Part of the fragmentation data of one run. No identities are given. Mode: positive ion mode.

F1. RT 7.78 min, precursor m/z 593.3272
ProductMz:
593.3297,591.3992,591.3370,537.2679,576.4686,590.4465,558.4676,590.4078,139.1461,111.1225,175.1476,195.1408,559.4786,575.4695,153.1347,151.1512,538.2648,430.2584
intensity:
999,285,189,107,95,86,71,71,70,67,67,64,64,64,61,59,58,56

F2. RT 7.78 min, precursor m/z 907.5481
ProductMz:
907.5486,905.6251,483.3812,903.6340,484.3808,481.3745,905.5421,433.2172,593.3287,209.1683,169.0354,903.5381,365.1357,904.5934,87.0473,905.5764,449.3223,816.5967
intensity:
999,38,35,28,26,25,25,24,24,22,22,22,20,20,19,19,18,18

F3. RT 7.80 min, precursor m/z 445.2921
ProductMz:
445.2953,443.3403,165.0888,427.3503,137.1298,203.1778,443.2719,443.3933,149.1010,83.0107,95.0896,265.2550,85.1033,158.1056,139.0635,154.0925,179.1757,383.1369
intensity:
999,114,112,48,41,40,35,34,32,32,31,29,28,28,23,23,23,23

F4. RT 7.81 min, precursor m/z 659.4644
ProductMz:
117.0898,657.3718,215.1468,175.1321,244.1617,657.4792,273.1812,186.1263,331.2367,333.3006,302.2047,309.2738,233.1761,115.0750,603.4361,657.2953,83.0837,270.7120
intensity:
999,627,580,545,410,337,284,243,227,214,205,202,195,192,192,186,176,173

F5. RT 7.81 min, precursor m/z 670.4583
ProductMz:
670.4586,667.5217,117.0909,668.4893,668.4441,667.9826,667.4569,215.1456,311.2967,187.1180,358.2747,81.0686,563.3755,667.3694,668.3673,186.1227,357.2721,233.1641
intensity:
999,220,143,143,109,96,87,75,54,47,45,44,44,44,44,43,40,38

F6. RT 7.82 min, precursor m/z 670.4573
ProductMz:
670.4569,667.5059,244.1626,117.0907,668.5021,186.1260,667.4572,175.1335,233.1735,667.9821,357.2797,667.3691,366.1359,273.1823,393.1953,313.2011,101.0728,353.2668
intensity:
999,183,149,143,128,90,88,50,50,50,39,38,35,33,31,31,29,28

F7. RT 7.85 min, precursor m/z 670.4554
ProductMz:
670.4570,117.0907,667.5010,668.4822,667.9772,175.1329,667.4430,659.9651,81.0309,505.3317,365.1407,233.1760,244.1612,215.1431,447.2942,668.5576,659.4727,666.4531
intensity:
999,102,95,78,67,53,49,39,37,37,37,35,27,26,23,22,21,20

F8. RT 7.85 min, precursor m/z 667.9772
ProductMz:
665.4315,667.9796,186.1265,666.4510,117.0897,357.2640,215.1423,389.2595,302.2052,659.9618,273.1856,175.1336,401.2881,437.2287,371.2209,115.0773,81.0318,233.1769
intensity:
999,553,400,369,319,238,213,192,175,171,160,154,152,150,140,135,129,125

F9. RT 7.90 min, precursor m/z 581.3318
ProductMz:
581.3292,579.3483,299.1346,579.4145,578.4058,314.2440,578.4917,579.4839,564.3847,575.3751,579.2899,113.0301,149.1302,159.0846,428.3758,133.0820,338.2652,577.3870
intensity:
999,778,663,663,549,540,508,508,377,377,369,352,328,328,311,295,287,287

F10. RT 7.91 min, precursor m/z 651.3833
ProductMz:
337.1039,278.9872,338.1042,175.1317,117.0908,577.3169,649.4357,137.1088,521.2471,279.9977,233.1732,648.9224,232.9855,648.3887,578.3163,87.0453,204.9884,207.0059
intensity:
999,530,414,301,290,288,204,202,202,201,176,161,150,148,144,138,127,127

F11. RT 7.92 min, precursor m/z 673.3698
ProductMz:
673.3658,670.4565,670.9586,407.2051,671.4673,669.9487,408.2103,671.3939,670.3166,583.3488,365.1371,669.4998,101.0671,195.1461,617.3042,297.2432,355.2603,166.1334
intensity:
999,681,481,289,281,218,75,65,44,40,39,36,35,33,32,30,30,28

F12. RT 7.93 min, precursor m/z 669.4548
ProductMz:
669.4484,666.4398,407.2033,667.5016,357.2773,667.4520,243.1582,667.3860,666.9696,325.2016,302.2080,215.0156,185.1156,438.2401,115.0784,197.1305,227.1283,387.2306
intensity:
999,400,241,222,155,126,116,110,108,107,105,103,94,85,83,81,77,67

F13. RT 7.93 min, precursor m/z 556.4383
ProductMz:
556.4327,553.3594,553.4077,553.8536,95.0820,85.1067,399.3094,425.3362,133.0772,279.2259,553.6661,554.8297,184.2246,101.0657,483.3206,83.0850,184.1235,193.0957
intensity:
999,158,139,124,117,113,108,98,97,87,87,82,80,74,74,72,71,71

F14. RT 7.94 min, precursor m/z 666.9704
ProductMz:
665.4331,357.2716,664.4607,663.3900,325.1998,295.2237,505.3546,445.2751,665.3138,663.4670,401.2314,279.0585,135.1149,365.1410,389.2595,243.1648,401.2851,664.0939
intensity:
999,149,116,89,88,80,80,73,69,67,66,65,63,61,61,58,56,54

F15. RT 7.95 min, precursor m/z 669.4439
ProductMz:
669.4525,666.4406,667.4486,667.5137,666.9703,214.1432,227.1264,325.2023,666.5059,665.4909,407.2110,101.0671,231.1557,233.1795,402.2964,273.2076,244.1641,358.2760
intensity:
999,510,169,83,81,77,76,73,69,63,58,56,56,56,54,51,50,49

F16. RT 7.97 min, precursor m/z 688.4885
ProductMz:
117.0919,685.5201,686.5153,357.2741,175.1322,688.4939,186.1237,244.1706,233.1709,684.5274,497.2717,299.2569,685.4340,81.0301,686.3757,273.1893,291.2172,101.0971
intensity:
999,775,727,424,412,373,327,309,306,306,233,218,218,209,194,188,188,185

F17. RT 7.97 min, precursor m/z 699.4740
ProductMz:
699.4798,697.0005,306.2787,697.5046,117.0905,696.5178,696.4135,307.2878,696.3142,459.3167,448.2892,450.1963,676.4975,684.5164,135.1189,181.1007,302.2141,681.5539
intensity:
999,214,196,195,152,98,89,58,56,55,48,48,46,46,43,43,43,43

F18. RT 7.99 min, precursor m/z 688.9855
ProductMz:
685.5239,687.4188,117.0908,686.5269,175.1342,233.1723,357.2729,479.2721,186.1262,279.2329,355.2654,497.2688,685.4391,157.1048,133.0999,687.3303,215.1423,686.4260
intensity:
999,594,453,350,228,227,198,191,155,127,121,119,106,103,101,94,88,81

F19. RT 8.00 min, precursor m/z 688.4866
ProductMz:
685.5250,117.0905,175.1327,186.1248,684.5170,686.5276,215.1456,688.4775,244.1627,291.2105,233.1747,686.4694,302.2118,355.2600,296.2604,273.1940,81.0310,157.1038
intensity:
999,573,403,388,282,232,215,151,131,129,127,126,115,102,95,93,86,83

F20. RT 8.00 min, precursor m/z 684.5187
ProductMz:
684.5228,681.4182,296.2581,278.2477,666.5065,679.4627,117.0868,175.1367,233.1722,215.1492,479.2573,273.1818,445.2867,388.2834,447.2941,507.3370,244.1698,244.1431
intensity:
999,68,62,57,56,56,55,51,46,44,44,43,42,41,38,36,35,34

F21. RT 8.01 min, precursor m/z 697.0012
ProductMz:
697.0010,117.0919,175.1317,233.1737,302.2053,108.0872,505.3333,331.2294,186.1173,360.2527,273.1907,694.4406,389.2483,311.2859,81.0690,692.1086,679.4609,81.0306
intensity:
999,830,458,402,332,275,269,252,245,212,173,169,166,163,153,149,146,139

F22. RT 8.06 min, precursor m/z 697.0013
ProductMz:
697.0076,117.0891,273.1839,688.4913,389.2532,244.1647,215.1432,331.2214,99.0806,81.0295,447.2979,313.2036,175.1315,302.7052,563.3705,186.1234,115.0772,302.2076
intensity:
999,914,684,663,654,621,612,608,540,501,476,446,442,425,421,416,391,387

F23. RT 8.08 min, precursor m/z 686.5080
ProductMz:
117.0903,273.1868,186.1214,175.1328,447.2878,215.1431,244.1654,679.4722,233.1779,563.3790,389.2473,115.0743,81.0304,87.0449,528.3931,505.3314,203.1788,313.2018
intensity:
999,752,689,682,663,646,481,435,422,406,373,359,356,326,284,270,267,264

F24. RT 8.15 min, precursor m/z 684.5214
ProductMz:
684.5239,115.0770,681.5269,186.1234,243.1559,117.0909,200.1178,157.1236,302.2064,682.9813,667.5098,229.2003,335.2694,231.1580,527.3835,185.1197,296.2530,153.0894
intensity:
999,141,125,116,89,87,87,78,76,76,75,73,68,67,66,64,64,63

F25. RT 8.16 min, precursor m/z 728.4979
ProductMz:
728.4982,414.3005,357.2774,726.5171,726.0126,302.2104,117.0889,215.1431,233.1739,725.4678,725.5671,358.2836,726.4510,415.2957,447.2915,243.2114,125.1000,724.5969
intensity:
999,188,184,141,114,95,90,90,71,66,66,62,54,51,50,49,47,47

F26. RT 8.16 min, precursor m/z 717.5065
ProductMz:
414.2978,117.0905,175.1331,273.1851,357.2797,415.3042,715.5369,99.0781,206.1447,717.5114,101.0947,233.1823,714.4904,186.1213,121.0985,714.9887,715.5092,447.2957
intensity:
999,964,766,416,375,296,261,224,217,217,202,195,195,192,180,176,173,170

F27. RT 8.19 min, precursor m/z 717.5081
ProductMz:
117.0900,175.1322,414.3024,215.1422,679.4631,186.1217,244.1631,715.4935,233.1781,291.2134,81.0306,313.1912,302.2084,389.2519,505.3389,157.1225,273.1937,715.5347
intensity:
999,491,484,390,388,373,360,292,270,262,249,218,190,185,179,175,157,150

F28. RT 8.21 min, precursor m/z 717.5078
ProductMz:
117.0918,186.1229,175.1319,244.1660,215.1460,273.1871,233.1731,679.4654,447.3038,563.3777,715.5188,81.0327,159.1338,389.2519,429.2811,115.0764,206.1369,302.7104
intensity:
999,519,470,432,382,292,261,240,234,223,182,180,173,171,162,145,142,142

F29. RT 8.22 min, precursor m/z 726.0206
ProductMz:
726.0209,723.3938,724.4772,175.1338,117.0905,389.2527,723.4930,215.1462,233.1759,87.0439,722.5891,447.2946,99.0828,724.4084,186.1249,101.0952,621.3318,81.0312
intensity:
999,542,479,366,357,281,255,248,228,220,209,198,186,180,160,140,138,136

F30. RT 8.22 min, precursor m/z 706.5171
ProductMz:
117.0897,175.1317,233.1750,137.1062,365.1322,703.5250,204.1524,157.1208,320.2376,703.6333,291.2173,651.3376,262.1980,108.0851,99.0790,87.0443,702.9558,166.1279
intensity:
999,876,608,276,269,259,243,226,220,206,201,196,188,182,177,170,168,155

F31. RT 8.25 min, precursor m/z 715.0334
ProductMz:
117.0910,186.1235,175.1363,713.5305,244.1666,215.1460,233.1742,157.1243,621.4203,273.1873,447.2878,389.2518,679.4550,157.1040,81.0300,563.3804,331.2343,302.2064
intensity:
999,683,665,648,637,609,530,473,467,447,432,425,373,305,301,288,286,273

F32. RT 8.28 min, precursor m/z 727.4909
ProductMz:
727.4899,725.4879,724.9973,175.1334,505.3333,724.4622,115.0750,389.2532,117.0901,233.1765,563.3824,273.1886,244.1640,81.0310,447.2939,724.3817,671.3494,214.1342
intensity:
999,257,210,205,188,170,169,164,159,158,144,130,111,108,105,101,99,95

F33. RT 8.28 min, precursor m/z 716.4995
ProductMz:
117.0899,186.1254,175.1328,215.1474,244.1673,115.0744,185.1178,157.1222,233.1749,156.0936,505.3398,447.2960,243.1578,389.2531,621.4218,81.0310,214.1377,273.1920
intensity:
999,950,820,656,632,592,510,492,483,410,407,395,389,364,364,361,358,355

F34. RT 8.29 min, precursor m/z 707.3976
ProductMz:
707.3977,117.0907,175.1304,233.1741,365.1348,115.0748,204.1514,262.1958,99.0794,287.0323,137.1057,291.2196,705.4374,166.1295,705.4804,101.0952,651.3312,157.1207
intensity:
999,159,145,145,144,112,93,90,83,76,72,60,55,52,50,48,48,46

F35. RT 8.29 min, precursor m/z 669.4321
ProductMz:
669.4333,87.0446,666.9651,371.2585,667.4750,667.5136,666.4566,101.0579,147.1153,599.4201,649.6754,283.2650,345.2233,277.2155,166.0902,258.1674,271.1172,461.3098
intensity:
999,320,314,196,177,150,128,108,89,84,84,82,82,81,71,70,67,67

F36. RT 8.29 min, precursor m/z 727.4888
ProductMz:
727.4910,724.4864,175.1328,725.4716,273.1874,117.0900,115.0748,725.5190,215.1428,331.2133,725.3912,233.1790,724.9912,99.0810,389.2495,447.2910,414.3049,101.0945
intensity:
999,231,198,184,156,155,141,123,120,113,111,108,102,96,96,93,76,71

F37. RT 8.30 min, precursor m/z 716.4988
ProductMz:
117.0914,115.0729,185.1161,99.0816,244.1665,447.2901,214.1392,233.1745,503.3221,273.1891,156.0959,215.1455,186.1245,108.0871,714.5529,679.4575,81.0308,101.0941
intensity:
999,795,577,495,485,481,458,409,379,363,350,350,346,343,333,330,326,307

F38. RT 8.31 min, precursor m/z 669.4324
ProductMz:
669.4315,666.9547,87.0438,667.4523,371.2572,667.5031,666.4374,117.0917,365.1296,325.1991,372.2608,287.1843,204.1301,261.1731,229.1437,258.1670,583.4270,599.4165
intensity:
999,299,296,271,256,161,82,71,66,62,62,61,57,52,49,47,43,43

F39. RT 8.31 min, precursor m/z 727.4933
ProductMz:
727.4898,337.1067,725.0116,725.4829,117.0900,724.4903,414.3019,175.1346,115.0761,215.1416,338.1087,273.1880,81.0312,717.4959,244.1679,679.4586,335.9233,503.3322
intensity:
999,993,275,205,184,178,172,157,129,117,109,107,97,81,79,66,65,62

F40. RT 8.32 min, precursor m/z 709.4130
ProductMz:
709.4117,707.3943,365.1352,707.4842,233.1731,653.3607,117.0910,337.1015,706.4766,579.2827,651.3190,99.0831,262.1950,273.1858,523.2141,706.9729,291.2249,101.0932
intensity:
999,295,153,96,67,42,41,40,40,31,27,24,23,23,21,21,20,20

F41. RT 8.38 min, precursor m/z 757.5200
ProductMz:
757.5206,755.5443,755.0413,117.0907,175.1332,563.3773,447.2910,233.1740,273.1878,365.1353,186.1207,746.5209,621.4149,313.1982,244.1634,505.3363,755.9907,389.2501
intensity:
999,146,136,54,39,39,38,30,28,26,25,25,25,21,18,16,16,15

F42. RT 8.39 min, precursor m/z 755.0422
ProductMz:
755.0463,175.1304,753.4878,117.0907,563.3777,389.2484,505.3325,302.2093,679.4585,365.1396,447.2937,621.4208,233.1783,752.5612,737.5074,81.0316,244.1625,115.0724
intensity:
999,529,529,493,373,356,354,331,329,321,320,310,281,218,208,177,164,162

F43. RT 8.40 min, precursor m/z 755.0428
ProductMz:
755.0422,117.0903,679.4555,175.1315,737.4946,621.4176,186.1242,273.1868,746.5302,563.3807,244.1614,447.2881,233.1743,389.2489,99.0793,387.2400,331.2039,505.3427
intensity:
999,406,291,274,268,241,233,223,215,209,200,198,191,167,160,127,126,125

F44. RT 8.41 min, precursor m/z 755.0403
ProductMz:
755.0447,117.0900,175.1335,447.2967,621.4134,302.2097,563.3785,115.0776,215.1454,233.1761,389.2542,747.0283,99.0808,505.3356,273.1818,679.4613,506.3359,753.0696
intensity:
999,328,214,209,203,196,186,166,160,159,157,140,136,129,120,117,115,113

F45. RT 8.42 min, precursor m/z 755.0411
ProductMz:
755.0417,117.0902,175.1333,447.2952,244.1655,746.5325,389.2494,505.3290,752.5522,273.1845,302.2083,747.0271,331.2278,186.1249,215.1469,99.0798,563.3750,621.4149
intensity:
999,341,234,219,210,196,186,171,169,161,147,147,143,136,135,131,130,125

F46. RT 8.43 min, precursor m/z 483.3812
ProductMz:
483.3796,481.2600,481.3705,480.4060,481.4149,480.5478,449.1868,465.3756,342.2106,149.0625,459.4558,121.0508,472.3708,162.9849,195.1030,161.1271,187.0733,253.9353
intensity:
999,179,70,63,55,53,52,40,36,33,33,29,28,27,27,26,26,26

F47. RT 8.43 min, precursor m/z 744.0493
ProductMz:
117.0896,244.1636,175.1329,186.1248,215.1456,115.0753,233.1720,505.3338,621.4225,447.2900,389.2539,563.3727,273.1867,81.0299,157.1241,99.0800,331.2148,679.4583
intensity:
999,753,718,644,614,565,554,548,534,516,483,480,402,363,363,339,338,314

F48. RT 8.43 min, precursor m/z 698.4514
ProductMz:
698.4508,87.0442,696.4726,695.9697,675.9418,695.5309,200.1202,341.1922,203.1275,117.0870,99.0820,695.4075,145.0882,401.2328,215.1504,307.2714,337.1168,519.3140
intensity:
999,280,256,211,81,68,43,43,42,41,39,36,35,34,33,33,33,33

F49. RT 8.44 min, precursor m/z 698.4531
ProductMz:
698.4536,696.4785,695.9714,87.0438,203.1263,695.5245,696.5677,261.1719,200.1256,117.0901,695.4130,675.4480,221.1501,679.6918,233.1749,397.7483,306.2766,484.2939
intensity:
999,391,324,289,65,51,47,47,43,41,41,38,38,36,35,33,31,29

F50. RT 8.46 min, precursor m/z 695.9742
ProductMz:
87.0430,695.9746,693.5080,694.0051,229.1411,692.4830,692.4580,81.0315,352.2271,417.2385,693.3357,401.2312,101.0618,145.0888,675.9413,161.1349,339.2000,413.3071
intensity:
999,969,563,220,216,198,168,148,138,116,102,98,96,94,90,84,82,82

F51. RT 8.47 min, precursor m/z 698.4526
ProductMz:
698.4530,695.9736,696.4734,87.0442,695.5223,117.0893,200.1149,696.5402,675.4437,203.1270,175.1339,229.1424,695.4487,696.3690,337.1049,259.1676,696.6440,81.0299
intensity:
999,296,266,241,108,46,38,35,31,30,30,29,28,27,26,25,25,24

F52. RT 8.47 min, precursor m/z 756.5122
ProductMz:
756.5126,117.0912,273.1896,754.5468,754.0255,563.3763,389.2539,244.1677,331.2231,447.2879,302.2072,679.4650,175.1345,621.4153,184.0771,753.5759,561.3652,746.5264
intensity:
999,132,122,116,113,103,88,85,81,75,73,71,68,67,61,61,57,57

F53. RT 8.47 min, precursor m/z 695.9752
ProductMz:
87.0445,695.9725,693.5168,203.1293,200.1217,675.4471,175.1331,229.1445,692.4588,145.0850,483.3799,101.0626,693.4061,81.0331,316.2101,638.5073,269.1432,477.3351
intensity:
999,939,472,353,296,199,165,157,154,152,132,130,126,101,99,99,95,95

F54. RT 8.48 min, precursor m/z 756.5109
ProductMz:
756.5151,754.0248,754.5378,117.0928,563.3757,215.1452,365.1327,746.5359,389.2509,233.1737,447.2852,505.3356,273.1883,621.4086,244.1652,313.2027,746.0392,302.2050
intensity:
999,181,159,136,106,91,87,81,80,79,76,69,59,59,57,57,53,51

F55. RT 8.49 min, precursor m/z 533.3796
ProductMz:
533.3798,531.3719,282.2863,299.3017,325.2005,223.2480,147.0373,530.8822,183.1202,442.7114,337.1200,133.0823,446.7327,530.8612,111.0437,529.3297,182.0847,517.2841
intensity:
999,323,191,105,103,101,94,88,83,79,77,75,72,66,64,64,61,61

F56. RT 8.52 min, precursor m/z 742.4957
ProductMz:
742.4948,740.5206,740.0224,87.0427,115.0760,175.1337,117.0894,99.0817,233.1748,739.5679,447.2831,737.5020,621.4124,738.5363,101.0939,200.1228,505.3364,622.4215
intensity:
999,249,208,196,190,182,145,131,130,125,121,118,109,91,89,85,80,80

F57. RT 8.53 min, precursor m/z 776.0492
ProductMz:
117.0905,215.1473,273.1868,186.1226,175.1338,233.1758,621.4155,81.0316,244.1661,337.1082,302.2096,773.5193,291.2167,773.5825,772.4833,503.3157,447.2887,313.1867
intensity:
999,592,424,371,365,348,324,253,245,231,207,178,176,160,158,156,154,150

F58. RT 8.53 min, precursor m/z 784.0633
ProductMz:
784.0614,117.0905,781.5893,175.1353,233.1764,780.4557,215.1493,781.4547,445.2334,447.2964,389.2504,273.1887,101.0669,505.3339,563.3750,622.4218,99.0810,115.0735
intensity:
999,742,638,352,281,276,240,224,212,200,197,169,166,162,145,143,140,133

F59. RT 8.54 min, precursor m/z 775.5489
ProductMz:
117.0906,175.1334,215.1456,273.1871,244.1661,233.1746,186.1245,447.2920,331.2245,737.5023,99.0791,115.0748,563.3786,773.5233,302.2072,101.0954,81.0322,621.4227
intensity:
999,773,542,442,398,394,369,288,236,228,203,199,177,170,169,165,155,150

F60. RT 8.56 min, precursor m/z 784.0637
ProductMz:
784.0654,175.1351,447.2900,233.1755,505.3375,99.0813,117.0904,679.4641,389.2522,621.4192,775.5574,157.1204,186.1266,781.5761,215.1443,737.4986,81.0304,184.0722
intensity:
999,246,238,218,161,160,158,149,128,125,123,116,112,112,109,106,98,97

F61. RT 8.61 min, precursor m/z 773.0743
ProductMz:
117.0906,186.1237,175.1348,215.1445,505.3333,621.4139,273.1908,115.0753,244.1670,389.2569,563.3739,447.2961,302.2082,233.1754,679.4627,99.0789,291.2161,331.2205
intensity:
999,872,714,713,685,613,525,500,485,460,452,435,420,411,402,373,370,368

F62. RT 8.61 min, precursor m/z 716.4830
ProductMz:
87.0440,200.1224,203.1270,186.1254,414.2980,258.1599,337.1089,117.0934,229.1472,81.0313,714.5177,341.1927,713.4753,714.4684,233.1769,316.1955,145.0874,175.1364
intensity:
999,162,162,151,151,148,126,113,109,97,97,89,87,81,80,78,74,73

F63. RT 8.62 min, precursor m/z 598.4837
ProductMz:
598.4818,595.4154,85.1008,596.5912,117.0884,299.2605,173.1183,177.1145,259.2079,595.6072,125.0614,186.1254,99.0749,281.2401,417.2197,101.0615,311.3159,510.5066
intensity:
999,113,102,97,93,88,86,84,84,77,75,75,74,74,70,68,68,68

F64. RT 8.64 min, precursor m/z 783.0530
ProductMz:
563.3796,117.0900,175.1344,447.2922,679.4614,505.3329,779.4634,783.0629,302.2075,621.4166,776.0558,101.0968,737.4946,389.2503,775.5445,157.1240,244.1672,273.1856
intensity:
999,851,818,705,627,605,602,580,562,546,546,544,508,502,497,468,426,397

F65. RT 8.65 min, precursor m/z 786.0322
ProductMz:
786.0350,784.0606,447.2935,117.0906,505.3311,621.4241,783.5775,679.4606,737.5055,302.2049,389.2549,99.0780,175.1335,563.3796,115.0750,157.1192,233.1757,360.2488
intensity:
999,548,193,182,181,159,148,127,119,110,89,87,81,79,74,71,70,62

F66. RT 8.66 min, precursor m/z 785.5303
ProductMz:
785.5352,117.0907,175.1342,783.5640,783.0544,447.2928,505.3362,273.1905,99.0792,621.4127,337.1072,563.3672,157.1241,115.0727,331.2250,365.1361,389.2514,506.3372
intensity:
999,160,147,139,121,100,90,90,77,74,72,72,69,62,57,56,56,56

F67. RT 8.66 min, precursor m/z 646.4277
ProductMz:
337.1049,646.4287,644.4499,206.1389,643.9459,81.0322,99.0828,643.4704,160.1136,643.3956,87.0463,643.5253,178.1233,232.1180,293.2010,603.3816,624.4423,157.1063
intensity:
999,813,274,144,112,106,104,98,89,89,68,68,67,64,62,61,60,56

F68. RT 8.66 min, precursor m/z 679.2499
ProductMz:
365.1355,337.1061,366.1388,357.2757,358.2802,338.1022,283.2609,677.4077,677.4539,367.1402,677.4986,359.2806,284.2659,339.2586,676.4435,675.5190,195.1369,157.1258
intensity:
999,534,197,191,94,74,65,62,55,40,40,36,30,30,28,26,23,23

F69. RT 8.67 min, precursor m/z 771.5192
ProductMz:
771.5162,769.0369,769.5401,117.0900,215.1474,186.1234,185.1154,233.1775,273.1863,244.1655,749.0106,99.0813,87.0453,157.1219,621.4151,331.2238,115.0747,101.0975
intensity:
999,334,211,178,158,133,109,97,95,95,94,94,87,83,75,72,70,67

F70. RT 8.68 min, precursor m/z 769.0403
ProductMz:
117.0899,769.0380,767.5059,175.1313,115.0760,101.0944,99.0815,87.0437,749.5209,749.0117,204.1492,299.2201,471.3275,291.2174,748.5126,337.2224,765.5040,766.5482
intensity:
999,987,800,671,531,452,444,427,390,357,294,294,278,274,269,245,245,245

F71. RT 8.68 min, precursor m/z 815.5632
ProductMz:
815.5628,813.5879,117.0903,813.0839,175.1315,389.2513,233.1743,505.3359,679.4551,337.1018,247.8327,244.1709,447.2876,87.0443,409.2600,307.1247,812.7604,812.5086
intensity:
999,162,110,98,84,74,70,63,54,52,47,44,43,41,40,39,39,36

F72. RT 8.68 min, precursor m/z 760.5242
ProductMz:
758.0229,757.5168,87.0450,117.0916,757.0078,175.1332,184.0738,200.1262,233.1751,359.2019,756.4819,157.1194,229.1455,758.5411,258.1629,115.0768,159.1365,302.7112
intensity:
999,959,783,754,435,377,308,297,294,248,248,242,239,236,230,210,202,196

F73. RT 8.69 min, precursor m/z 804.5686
ProductMz:
117.0897,233.1761,175.1323,447.2874,186.1243,273.6945,215.1462,115.0772,99.0792,803.0656,389.2559,505.3397,157.1202,81.0701,349.7633,802.5372,802.5673,101.0939
intensity:
999,541,449,264,259,241,212,176,169,160,153,151,131,122,122,122,120,117

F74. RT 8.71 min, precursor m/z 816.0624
ProductMz:
816.0629,813.0858,813.5799,814.0827,117.0910,814.5469,175.1310,621.4266,447.2904,505.3437,337.1034,563.3673,331.2289,811.5856,737.4980,670.4581,302.2029,389.2535
intensity:
999,198,129,70,58,49,37,37,33,33,28,27,27,26,26,24,24,22

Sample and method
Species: Homo sapiens
MS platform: maXis
Study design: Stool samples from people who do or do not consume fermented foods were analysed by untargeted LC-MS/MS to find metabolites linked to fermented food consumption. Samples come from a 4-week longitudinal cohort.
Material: feces
Study: Danone fermentation study
Repository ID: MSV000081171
